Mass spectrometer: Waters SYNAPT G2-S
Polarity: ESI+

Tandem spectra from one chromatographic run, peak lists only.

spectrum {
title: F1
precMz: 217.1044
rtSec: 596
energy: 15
m/z (Th)	RelativeIntensity
120.0676	2795
120.0812	2330
122.0853	2795
127.0551	4004
136.0990	4504
137.0698	3728
145.0796	4348
145.1029	2330
148.0849	3728
148.1121	4038
160.0845	6523
169.1132	2952
174.1299	4504
175.1250	2485
176.1206	3884
179.1372	2952
182.7999	2952
187.8857	5283
202.0794	2952
204.9484	5283
204.9886	4194
217.1066	10000
}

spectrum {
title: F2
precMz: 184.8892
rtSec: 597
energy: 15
m/z (Th)	RelativeIntensity
126.0937	7744
130.0648	10000
143.0858	9033
143.1642	9595
145.0876	8066
147.0910	8389
148.0887	6450
156.0800	5483
169.0753	6772
182.0562	6772
}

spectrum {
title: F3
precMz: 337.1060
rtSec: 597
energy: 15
m/z (Th)	RelativeIntensity
135.1177	9121
172.1005	3157
181.1594	3157
186.9126	4736
200.8613	6650
201.0467	4736
226.1413	4556
235.2063	3684
262.1264	3508
278.1230	3333
283.0973	10000
296.1608	5264
337.1086	9824
}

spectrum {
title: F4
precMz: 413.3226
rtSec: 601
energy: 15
m/z (Th)	RelativeIntensity
106.0750	431
135.9593	665
163.9126	413
167.0194	354
180.9051	467
186.9156	323
189.0198	287
195.0043	611
202.8571	378
213.0520	449
232.8094	593
243.7730	431
300.1462	378
334.2386	503
341.6758	413
342.1446	593
347.7379	323
355.8873	305
371.1578	503
371.2954	359
388.1185	503
413.3222	10000
}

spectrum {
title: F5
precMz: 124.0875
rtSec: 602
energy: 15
m/z (Th)	RelativeIntensity
124.0899	10000
}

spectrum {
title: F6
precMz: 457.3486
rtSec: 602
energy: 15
m/z (Th)	RelativeIntensity
117.0716	589
128.9530	858
135.0049	435
162.9288	540
184.8893	1594
185.8896	904
186.9204	466
190.0662	589
271.9221	711
275.1212	392
279.1269	368
289.0835	564
298.8185	343
323.0819	638
334.1178	956
389.2041	711
392.9041	466
418.0573	760
457.3523	10000
}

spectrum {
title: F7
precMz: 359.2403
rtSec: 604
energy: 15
m/z (Th)	RelativeIntensity
108.9583	539
110.9774	524
130.0336	558
132.8952	592
137.9981	744
138.1181	571
142.8801	592
166.7908	659
183.1314	980
213.1509	592
224.8163	524
224.8780	558
224.9565	811
225.1598	524
239.9412	1048
243.1549	811
245.1296	693
251.8339	760
295.2582	964
295.9552	659
302.7415	523
359.2411	10000
}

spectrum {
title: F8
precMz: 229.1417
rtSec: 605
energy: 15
m/z (Th)	RelativeIntensity
104.0484	2900
106.0676	2778
117.0621	2964
117.0726	3889
121.0782	5371
131.0420	3518
131.0743	2964
144.0568	3518
146.0690	3889
148.0838	4260
149.0526	3132
160.0748	3704
160.0982	4260
163.1287	3147
175.1306	10000
183.1857	3518
188.1053	3333
189.1112	5000
212.0424	3518
218.0699	3704
218.0956	3518
225.0613	3333
}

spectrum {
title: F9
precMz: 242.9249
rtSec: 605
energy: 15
m/z (Th)	RelativeIntensity
107.0596	6055
108.0681	4648
115.0541	2817
123.0928	2676
124.0845	2788
160.0991	5352
171.0914	4214
175.0909	5776
185.1097	10000
187.0982	5776
201.1138	4507
201.1267	2096
211.9465	2366
}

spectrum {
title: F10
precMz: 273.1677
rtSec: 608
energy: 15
m/z (Th)	RelativeIntensity
109.9761	1472
124.0850	1242
135.9422	1288
149.8743	1978
159.0967	2438
160.1290	2162
165.1670	1932
170.9310	1519
185.1045	2070
188.1457	1564
193.1429	1840
215.8460	1840
218.0679	1610
226.8320	1472
230.7403	1472
232.7987	1288
248.2539	1426
253.8039	1426
254.7347	1381
263.7172	1794
270.1377	1564
273.1637	10000
}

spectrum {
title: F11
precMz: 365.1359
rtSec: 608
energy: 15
m/z (Th)	RelativeIntensity
118.9983	7778
128.9543	8599
145.1007	6113
173.1329	4722
187.1739	4722
193.1713	4167
200.1466	5835
202.0734	7778
226.0544	4443
261.1663	4167
287.0318	5557
295.0186	7778
301.7758	4167
322.1557	9165
322.1682	5557
327.0980	4167
328.8350	4722
338.1707	10000
346.8787	6665
351.2210	7222
351.2838	4722
358.7047	8335
}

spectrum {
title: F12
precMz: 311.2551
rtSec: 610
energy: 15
m/z (Th)	RelativeIntensity
125.0603	7383
132.0827	4761
145.0770	5713
175.1373	5479
192.0742	3572
197.0873	3782
208.0793	7144
213.1095	5713
224.0920	8569
249.0811	9287
251.1038	4048
252.0935	5479
253.0956	4048
256.1271	6191
273.9964	4048
281.9603	3572
294.3246	10000
}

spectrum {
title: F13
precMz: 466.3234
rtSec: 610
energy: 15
m/z (Th)	RelativeIntensity
128.9556	5624
136.1118	4124
140.0457	3958
186.9127	5208
201.0645	5208
228.9471	4581
259.2309	3542
262.8701	2916
361.8499	6247
429.1820	3750
445.1135	5416
466.3290	10000
}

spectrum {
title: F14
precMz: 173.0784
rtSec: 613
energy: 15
m/z (Th)	RelativeIntensity
103.0282	6221
118.9980	5112
119.0604	4121
120.0453	4221
127.1020	3999
132.0553	4221
132.0815	3110
133.0652	10000
135.0531	4390
135.0887	4404
144.0827	7554
145.0866	4221
157.0722	3333
161.0963	5557
162.0919	3333
173.0799	6665
}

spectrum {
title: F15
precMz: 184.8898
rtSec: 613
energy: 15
m/z (Th)	RelativeIntensity
116.0581	10000
147.0769	7622
156.0839	9624
159.0952	6016
172.0797	6016
}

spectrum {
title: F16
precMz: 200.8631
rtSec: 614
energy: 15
m/z (Th)	RelativeIntensity
112.9655	5713
118.9073	5713
119.0586	10000
128.0643	5713
144.0811	5674
149.1057	6572
156.0762	4841
161.0945	4285
162.0867	4570
170.0981	9712
175.0958	4856
183.0839	5659
186.1158	7998
}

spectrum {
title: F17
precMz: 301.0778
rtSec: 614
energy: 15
m/z (Th)	RelativeIntensity
119.0858	10000
132.0802	8465
144.0832	6410
183.1805	3847
186.0026	4872
189.9924	5128
198.1227	4872
203.1015	4615
220.8746	5128
225.9539	5899
228.0781	3847
231.1613	4318
233.1133	6924
242.2433	9229
261.0802	4615
263.1147	8208
}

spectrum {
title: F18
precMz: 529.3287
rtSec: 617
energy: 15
m/z (Th)	RelativeIntensity
106.9506	3800
112.9590	3800
122.9249	10000
132.9879	8597
161.0141	3800
224.1019	4400
233.8206	4600
237.0692	8000
242.8526	4400
245.1000	5200
268.8676	5000
324.8807	3800
325.9087	4000
328.8429	6000
348.7820	3800
349.8479	8400
364.6737	4800
403.9492	5797
423.8396	4000
433.1283	5600
474.5579	4000
506.2230	4400
}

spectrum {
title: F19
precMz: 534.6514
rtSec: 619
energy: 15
m/z (Th)	RelativeIntensity
123.9409	1400
127.0392	2134
140.0668	1108
190.0415	1400
196.9356	1267
216.8392	1466
218.8332	1267
218.8587	2134
265.1037	1333
281.0469	10000
283.0543	1267
285.8525	1067
286.9697	1600
305.9002	1533
326.9645	1133
341.0468	1400
343.2224	1133
368.8363	1133
445.2004	1267
445.7553	1267
463.3815	1400
470.0663	1000
}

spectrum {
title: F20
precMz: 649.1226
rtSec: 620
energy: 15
m/z (Th)	RelativeIntensity
145.0902	2146
174.9389	4250
180.1963	2146
182.0595	2957
184.8857	2146
211.1027	1943
233.2378	2064
271.8269	1943
282.9949	1863
322.2607	1903
368.7668	1781
376.2112	2349
404.8819	1903
418.9305	1781
435.3623	1821
464.5034	1943
489.3087	1984
495.3024	2429
559.6315	2349
565.5964	3401
572.2787	1781
649.1239	10000
}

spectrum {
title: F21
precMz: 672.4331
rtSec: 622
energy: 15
m/z (Th)	RelativeIntensity
111.9269	681
124.9209	395
216.8426	407
218.8620	313
219.0594	300
226.0067	354
259.0742	531
313.0516	531
317.1093	381
332.3078	436
367.6747	409
377.0427	885
439.3088	381
459.1499	490
503.1644	313
505.2842	422
537.0330	463
637.3997	354
644.5523	395
662.1652	354
669.8745	313
672.4337	10000
}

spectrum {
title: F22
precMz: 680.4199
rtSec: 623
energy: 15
m/z (Th)	RelativeIntensity
122.9264	10000
200.8632	5425
216.8316	6948
242.9275	5254
258.9029	5762
270.9715	8135
274.7950	5933
283.2575	3899
297.9049	4067
301.2080	4915
341.0176	4067
376.9150	6611
429.0855	6104
446.8090	4238
498.5130	9150
504.8128	4915
511.3057	5762
512.1328	4407
605.3564	6104
606.8723	4407
616.2874	6948
654.4272	4746
}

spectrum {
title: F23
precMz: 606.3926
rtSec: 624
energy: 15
m/z (Th)	RelativeIntensity
169.9315	280
182.0149	286
200.1302	273
200.8636	338
210.0189	306
265.0539	280
268.8515	327
308.0169	352
359.8568	345
438.2789	345
459.9093	332
501.9738	514
503.0616	312
534.0947	273
535.5270	280
545.2074	300
552.5118	286
555.7761	286
558.8651	371
573.1429	319
598.2183	410
606.3935	10000
}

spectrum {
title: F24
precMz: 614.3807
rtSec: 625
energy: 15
m/z (Th)	RelativeIntensity
143.1208	3833
216.8360	5059
231.7764	2605
240.8775	2605
245.0959	2605
325.9474	3372
338.7371	2759
347.1649	3066
363.6725	2759
373.2769	6362
436.0766	2683
469.3425	2759
490.6969	3450
493.1934	2529
510.1491	2452
510.8568	2605
520.3848	3296
530.3002	2913
570.5660	2683
574.6393	3525
584.3765	7388
614.3769	10000
}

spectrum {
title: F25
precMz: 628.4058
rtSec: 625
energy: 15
m/z (Th)	RelativeIntensity
174.0155	4398
207.9767	4598
216.8353	7195
254.8523	4398
256.2290	5000
276.2316	4199
338.8260	4598
344.8222	4199
368.7823	8201
411.3076	3999
432.8236	4800
434.1250	5000
435.4148	5000
481.2110	4398
483.3553	6802
533.1547	6599
564.2786	5200
574.3956	4800
593.4644	4398
601.6993	7796
614.6001	10000
626.3657	6802
}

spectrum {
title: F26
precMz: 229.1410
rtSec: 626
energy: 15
m/z (Th)	RelativeIntensity
107.0754	7617
117.0561	4285
118.0633	5952
126.1282	6157
133.9039	8335
142.0864	6191
149.0819	3572
151.1024	7383
167.0721	5000
174.1274	10000
184.1110	5479
186.1014	5000
189.1228	3333
192.1464	7617
202.1314	3572
216.1243	5000
229.1434	8569
}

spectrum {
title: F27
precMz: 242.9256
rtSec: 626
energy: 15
m/z (Th)	RelativeIntensity
112.0501	4136
121.0926	9795
124.0876	8491
144.0701	5444
150.0887	3264
158.0988	3264
170.0624	7183
171.0782	3701
173.0777	10000
173.0840	4163
173.1171	4790
174.1007	4570
186.1025	9795
187.1321	9580
188.1098	4526
200.0898	5225
204.0854	5444
209.0451	3264
212.1183	5659
216.1263	5005
}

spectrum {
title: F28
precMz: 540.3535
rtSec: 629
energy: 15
m/z (Th)	RelativeIntensity
114.8953	1899
172.0308	1500
191.0365	2000
200.8648	10000
201.2229	1801
201.8621	3501
202.8641	1600
226.0072	2100
227.2042	2000
231.8282	1700
251.1204	1899
255.0231	5000
280.9665	2400
285.8438	1500
305.2602	1500
337.2711	1500
343.1315	3000
382.7637	1899
393.1990	1899
432.2282	1700
464.3074	2000
540.3503	7500
}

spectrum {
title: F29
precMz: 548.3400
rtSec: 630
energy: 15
m/z (Th)	RelativeIntensity
139.9158	3618
150.9771	10000
164.9207	5317
174.9387	4468
176.9388	5107
189.0189	3403
195.0031	3831
200.8637	6807
211.0154	5107
256.8427	3191
265.9298	4468
341.0578	3191
344.8456	4893
355.2815	5107
356.2996	7661
377.2620	8511
377.8653	3403
407.8215	3403
441.2530	3191
460.9443	3191
467.4486	4468
539.3870	3618
}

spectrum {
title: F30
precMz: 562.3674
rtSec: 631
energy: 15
m/z (Th)	RelativeIntensity
108.9494	4751
118.9722	6001
164.9554	6250
170.9656	9502
174.9348	7002
217.2611	8252
225.0318	6001
232.8136	5752
278.8241	4751
290.7844	5249
296.1684	6250
299.0453	7500
320.2674	6250
323.1277	8252
333.1571	5498
378.1755	5249
383.3708	7002
392.9555	7002
401.3905	7251
403.2337	10000
522.2704	4751
551.9953	9502
}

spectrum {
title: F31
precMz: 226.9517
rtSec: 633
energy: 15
m/z (Th)	RelativeIntensity
117.0681	3176
119.0733	4236
134.0992	3411
148.0876	2471
154.0677	4824
158.0894	10000
158.0988	2000
166.1167	1647
170.0980	3647
173.1070	5649
182.0798	2825
185.1285	1882
186.1559	1647
199.1080	2118
200.1053	2118
201.1319	1765
202.0760	4353
}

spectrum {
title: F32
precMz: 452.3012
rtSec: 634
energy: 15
m/z (Th)	RelativeIntensity
114.8927	5000
133.0106	3030
182.9457	2424
184.8863	3015
186.9094	2402
202.8560	2273
238.1219	2424
251.1329	2273
269.1770	3484
301.1349	2727
336.3391	4092
413.2585	5479
413.2653	3191
414.2693	5151
443.0826	2878
449.3544	2576
452.3017	10000
}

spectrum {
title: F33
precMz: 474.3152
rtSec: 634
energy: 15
m/z (Th)	RelativeIntensity
126.9738	5000
192.9881	7331
208.0567	5000
246.9893	4667
259.1483	5333
262.0539	5333
270.0757	5333
270.8457	10000
273.2050	5999
311.8594	9667
329.2115	5000
381.1995	5000
387.0850	5000
388.9281	8002
426.8109	9334
}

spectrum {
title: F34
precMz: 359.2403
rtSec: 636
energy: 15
m/z (Th)	RelativeIntensity
101.1089	640
105.9792	539
117.1532	591
133.9758	643
135.0094	591
144.0285	591
147.9838	748
177.8128	800
177.8295	1199
205.8404	817
211.7586	782
245.1636	660
281.9575	851
305.0368	626
311.6628	574
315.7136	556
323.8316	1234
326.1888	556
334.2068	871
337.8315	1287
344.0229	974
359.2403	10000
}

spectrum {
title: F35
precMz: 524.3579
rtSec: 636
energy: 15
m/z (Th)	RelativeIntensity
184.8895	372
185.8919	372
233.8138	469
252.8786	372
255.9814	550
259.1386	486
325.1909	421
329.1279	388
337.1205	453
341.8493	421
341.9675	502
364.4480	469
375.1015	793
387.2439	712
406.3978	453
410.2769	502
441.4193	453
452.2779	518
473.4467	405
499.4941	550
500.0701	421
524.3587	10000
}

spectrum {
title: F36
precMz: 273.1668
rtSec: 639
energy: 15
m/z (Th)	RelativeIntensity
115.0544	1851
115.0610	2097
121.9497	1851
124.0941	3086
149.8419	2222
155.0647	3208
159.1068	1851
182.0900	1974
187.0947	3813
201.0407	3086
214.0996	5923
217.0776	2345
217.1334	3455
218.8569	2839
244.0424	3208
246.8020	3208
255.1587	3208
256.2005	3086
259.1519	3208
273.1634	10000
273.1703	8022
}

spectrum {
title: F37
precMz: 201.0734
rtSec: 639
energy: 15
m/z (Th)	RelativeIntensity
103.0302	3650
103.0559	3491
105.0688	3650
117.0562	5396
119.0626	4761
146.0977	4919
157.0921	2222
158.1005	8569
174.0566	2380
174.1154	5239
175.1072	2380
185.1191	2698
185.7914	10000
187.1087	4285
}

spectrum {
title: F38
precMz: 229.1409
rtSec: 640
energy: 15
m/z (Th)	RelativeIntensity
104.0997	3730
106.0686	4031
117.0229	5073
132.0573	5073
137.9254	4329
137.9717	5522
148.0838	5674
157.9905	3879
159.9710	4478
165.9073	4775
168.8035	4478
169.9469	4180
170.0694	4626
171.1674	4031
173.0724	5073
174.1118	3413
192.8874	10000
196.0389	3879
197.8745	4180
198.8952	7612
203.8105	4924
209.1524	3582
}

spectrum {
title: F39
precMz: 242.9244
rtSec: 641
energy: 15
m/z (Th)	RelativeIntensity
124.0846	5742
124.9933	5000
161.1203	7778
165.0662	2964
170.8472	10000
171.1037	5186
172.0864	5742
188.1171	2593
197.1130	2964
201.1149	3518
202.0696	5371
210.0142	7222
216.1253	5000
232.9598	2964
}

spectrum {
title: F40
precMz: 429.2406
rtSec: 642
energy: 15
m/z (Th)	RelativeIntensity
158.9672	10000
179.1186	3591
184.8890	4536
225.0333	2646
226.9471	3401
228.9536	3591
230.0791	4158
278.9063	7749
311.2672	2646
311.2854	3025
311.2965	8105
312.2917	3401
312.3053	3025
321.3323	6426
397.0357	4915
429.2358	4915
}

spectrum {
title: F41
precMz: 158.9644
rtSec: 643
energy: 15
m/z (Th)	RelativeIntensity
120.0424	10000
120.0688	9119
122.0864	9704
142.0688	8233
}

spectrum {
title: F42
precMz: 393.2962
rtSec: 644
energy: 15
m/z (Th)	RelativeIntensity
119.9842	673
120.1488	478
127.0215	337
154.1823	358
163.1626	337
179.2186	348
189.0558	380
191.0314	369
195.8371	456
266.7358	337
292.6844	380
303.7773	402
308.6925	673
319.8398	402
328.1718	391
329.3545	619
336.8830	445
347.0915	706
363.9304	456
369.9181	662
373.8148	586
393.2971	10000
}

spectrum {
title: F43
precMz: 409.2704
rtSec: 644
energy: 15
m/z (Th)	RelativeIntensity
117.0679	9858
134.9857	3521
163.0308	2394
173.8697	3240
184.8901	5352
186.9098	2676
214.2242	7744
224.0279	2534
226.9636	2676
239.0655	2253
264.1382	3662
265.9721	3240
271.1514	4507
319.9866	10000
324.0822	1971
336.2936	1971
362.7602	4226
368.3172	2534
381.3763	3943
383.7002	2534
391.2157	2534
}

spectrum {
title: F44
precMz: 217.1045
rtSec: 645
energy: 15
m/z (Th)	RelativeIntensity
106.0656	3257
109.0655	4087
137.1171	3953
145.0900	7676
148.0950	3953
156.0761	4639
158.0829	3489
159.0506	3721
160.0879	6929
160.1129	8604
161.0958	5347
162.1041	5347
163.1260	4187
174.1008	10000
177.1189	3721
186.1290	3257
193.1013	3489
200.0957	4651
203.1189	3762
203.1249	5923
217.1008	2460
217.1069	4285
}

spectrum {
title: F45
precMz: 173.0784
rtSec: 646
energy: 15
m/z (Th)	RelativeIntensity
105.0455	3188
107.0730	3188
111.0940	2517
117.0560	5034
118.0403	2517
119.0737	2517
120.0827	3523
132.0688	2349
135.0921	3188
144.0809	8892
146.0991	2517
157.0881	2910
157.0935	10000
158.0977	4363
}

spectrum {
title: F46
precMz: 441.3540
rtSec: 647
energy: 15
m/z (Th)	RelativeIntensity
169.9611	6783
170.9609	3864
223.9077	5000
236.1286	3182
268.1259	4773
270.9894	5909
297.1623	5227
317.1900	8409
327.2232	10000
359.2219	4091
373.1238	7500
380.2743	5000
399.1578	4773
434.4663	5227
441.3493	3182
441.3604	4318
}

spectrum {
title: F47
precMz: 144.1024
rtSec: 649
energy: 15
m/z (Th)	RelativeIntensity
103.9568	1299
105.0484	1299
115.0556	974
116.0625	974
119.0937	1095
128.0504	1039
136.0504	1169
144.1001	10000
}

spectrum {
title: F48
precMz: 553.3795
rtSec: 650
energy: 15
m/z (Th)	RelativeIntensity
144.0993	329
180.1737	202
212.1022	318
216.8373	202
227.2004	297
280.8807	212
286.0383	297
300.6777	233
316.8481	393
323.7607	212
360.7729	265
374.7879	212
412.8517	424
415.9716	446
426.6831	318
445.4308	244
449.8102	308
489.9239	616
503.3050	265
504.9304	329
520.5525	244
553.3813	10000
}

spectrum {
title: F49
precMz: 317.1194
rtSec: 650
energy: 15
m/z (Th)	RelativeIntensity
103.1363	3354
134.9850	2041
148.0775	1837
155.0851	3572
161.1148	1632
163.1033	6226
163.1220	1938
164.9326	2856
167.0361	2245
172.0646	1735
175.0360	1632
184.8905	3572
192.0800	2142
207.1218	2041
218.1897	2654
218.9604	1632
244.8932	3367
263.1232	2041
276.1397	1632
291.0116	2245
317.1198	10000
}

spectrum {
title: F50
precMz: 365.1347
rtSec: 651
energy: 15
m/z (Th)	RelativeIntensity
152.9005	7500
217.1223	10000
223.1537	6875
240.0078	5938
246.2941	8125
307.1195	5000
314.0994	4688
338.2662	5625
365.1364	6250
}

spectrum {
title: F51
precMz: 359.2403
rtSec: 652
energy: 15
m/z (Th)	RelativeIntensity
102.9309	740
130.8246	680
148.8950	620
177.9537	720
181.0578	740
185.0248	820
196.9807	680
211.0054	860
215.7545	700
253.3205	680
260.0381	880
265.8120	820
268.2975	1180
287.9952	1379
303.7679	640
306.9232	620
313.1926	620
318.3439	1120
320.2936	800
343.1635	680
354.8231	780
359.2407	10000
}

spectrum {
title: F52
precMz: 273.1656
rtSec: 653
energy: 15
m/z (Th)	RelativeIntensity
107.0594	1512
121.0865	2072
130.0658	2343
130.9147	3242
150.1034	2162
157.9822	2607
173.1183	1962
177.1470	1711
183.0956	2883
185.8890	1532
196.1799	1351
199.1209	1802
200.1322	4324
201.0399	1892
216.1237	2072
232.2258	1351
239.1271	2793
249.1383	1711
259.0969	1351
273.1676	10000
}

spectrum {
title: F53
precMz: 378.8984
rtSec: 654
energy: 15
m/z (Th)	RelativeIntensity
106.9497	3831
184.8903	3618
189.1371	9785
221.2250	10000
275.7883	3191
286.1361	4043
291.6831	4893
339.1584	5957
341.1097	8296
359.7746	5532
}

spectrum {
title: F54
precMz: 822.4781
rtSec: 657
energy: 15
m/z (Th)	RelativeIntensity
183.0618	229
271.1264	123
326.9916	117
332.9018	129
482.7207	135
485.0499	305
499.3773	164
557.8701	147
596.5745	334
604.3229	235
640.6045	229
652.8878	135
676.1274	293
677.3521	194
696.2966	129
705.3184	252
735.4625	123
735.5950	158
761.2075	176
769.9767	199
817.1107	176
822.4795	10000
}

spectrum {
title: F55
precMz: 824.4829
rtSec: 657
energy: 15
m/z (Th)	RelativeIntensity
149.9633	3096
182.0579	3671
226.9543	2638
332.3797	2982
356.8955	5161
394.7187	2523
435.0221	3671
503.9294	2523
530.7640	2982
538.0112	3096
564.8550	4243
626.7319	2638
633.7115	3211
666.4576	2638
716.0275	5964
744.4885	3096
755.4523	3496
757.5404	2868
778.6865	2523
822.4818	3012
824.4741	3093
824.4857	10000
}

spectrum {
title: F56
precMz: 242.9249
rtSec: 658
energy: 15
m/z (Th)	RelativeIntensity
121.0887	6763
124.0883	10000
136.0480	4119
147.0796	9116
150.1208	5000
159.1135	8774
171.1773	5503
173.1078	8120
173.1125	3562
186.8500	5293
199.1139	5586
211.1016	5586
228.1376	7354
}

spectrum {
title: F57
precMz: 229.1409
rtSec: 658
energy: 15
m/z (Th)	RelativeIntensity
107.0575	3853
107.0628	6646
116.0487	3556
124.0870	5272
133.0644	5334
144.0843	4445
146.0933	5555
148.0909	6225
150.1030	4002
174.1279	9333
175.0969	4445
188.0847	7336
191.1290	4445
196.1064	6001
199.1005	10000
200.1136	3777
202.1497	3113
212.1280	4851
212.2388	3334
214.1381	4666
227.1122	3556
229.1422	4002
}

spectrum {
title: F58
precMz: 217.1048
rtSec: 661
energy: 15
m/z (Th)	RelativeIntensity
102.0678	3518
104.0504	4260
117.0726	4260
120.0819	3518
121.0761	4814
123.0812	5742
135.0912	3665
135.0999	6113
141.0567	4438
144.0806	3704
146.0871	10000
147.0933	6294
147.1064	3704
148.0899	3518
160.0545	5928
161.0962	4075
163.0885	4814
183.2034	3147
190.1356	4443
194.1051	7964
204.0761	4814
217.1067	7964
}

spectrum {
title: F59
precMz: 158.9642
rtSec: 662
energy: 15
m/z (Th)	RelativeIntensity
118.0633	8291
130.0660	3901
132.0815	3901
143.0756	4568
145.0876	10000
146.0722	4878
}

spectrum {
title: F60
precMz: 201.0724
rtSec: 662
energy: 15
m/z (Th)	RelativeIntensity
116.9487	2622
123.0793	3279
128.0640	10000
144.0792	3936
157.0909	6392
162.1039	5737
174.0790	2622
184.1111	7705
187.1130	4753
}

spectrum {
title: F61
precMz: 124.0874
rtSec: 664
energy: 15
m/z (Th)	RelativeIntensity
101.0409	6948
101.9617	4746
103.0432	3728
105.0734	3728
106.0960	3560
107.0482	4746
108.9756	5083
110.0315	3728
114.1075	3560
117.0429	6270
120.9519	2373
124.0852	10000
}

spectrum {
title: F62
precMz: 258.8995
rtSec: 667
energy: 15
m/z (Th)	RelativeIntensity
105.0689	2458
107.0617	4917
120.0793	2458
132.1054	2744
138.0946	4426
170.0412	3115
170.1721	2458
174.0598	10000
176.0829	2622
184.0999	2622
185.0468	3738
189.1415	2622
191.0862	4917
193.0658	2458
202.1326	3115
218.1194	2458
231.0714	2458
231.1834	5244
242.1378	2952
}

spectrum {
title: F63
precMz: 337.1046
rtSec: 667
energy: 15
m/z (Th)	RelativeIntensity
172.0878	3333
174.0753	4314
184.8885	3137
198.1860	10000
204.0557	2744
221.1067	3137
229.1770	5688
268.2551	3530
309.0714	5688
310.2187	7842
310.3145	2942
}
